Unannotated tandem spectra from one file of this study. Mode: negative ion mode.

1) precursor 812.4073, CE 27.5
Mz = np.array([61.9883])
ab = np.array([999])

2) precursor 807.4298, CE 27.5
Mz = np.array([59.0136,61.9882,78.9587,131.0346,171.1019,209.1185,211.1339,213.8398,227.1279,235.0820,253.0916,291.1959,293.2128,307.1879,445.2100,807.4265])
ab = np.array([159,999,115,150,176,927,225,152,238,168,198,216,762,171,158,480])

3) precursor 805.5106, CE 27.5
Mz = np.array([195.1389,223.1338,253.0927,275.2014,293.2121,294.2154])
ab = np.array([80,52,178,54,999,83])

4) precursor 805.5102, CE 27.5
Mz = np.array([61.9883,111.0815,195.1387,277.2169,291.1964,292.1998])
ab = np.array([58,82,63,49,999,76])

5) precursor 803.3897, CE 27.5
Mz = np.array([61.9883,71.0138,79.9573,80.9651,94.9809,134.9756,148.9911,152.9857,164.9860,225.0072,803.3882])
ab = np.array([999,78,204,443,110,45,41,39,91,168,585])

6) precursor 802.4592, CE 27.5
Mz = np.array([61.9883])
ab = np.array([999])

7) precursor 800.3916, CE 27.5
Mz = np.array([61.9883])
ab = np.array([999])

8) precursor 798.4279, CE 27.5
Mz = np.array([61.9883])
ab = np.array([999])

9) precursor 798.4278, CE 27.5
Mz = np.array([61.9883])
ab = np.array([999])

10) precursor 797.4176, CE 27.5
Mz = np.array([60.9931,83.0502,88.9880,163.1133,209.1181,210.1215,227.1286,253.0920,445.2073])
ab = np.array([32,32,182,32,999,63,160,50,50])

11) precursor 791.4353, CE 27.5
Mz = np.array([61.9883,65.0130,70.9077,78.9588,197.2155,209.1188,210.1228,253.0931,277.2185,279.1958,293.2111,342.6777,791.4265])
ab = np.array([999,122,141,177,162,828,140,264,649,448,336,125,182])

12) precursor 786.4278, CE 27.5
Mz = np.array([61.9883])
ab = np.array([999])

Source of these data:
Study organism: Robinia pseudoacacia
Acquired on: Q Exactive
Dataset: Reference metabolome of Robinia pseudoacacia, several tissues, redundant spectra removed
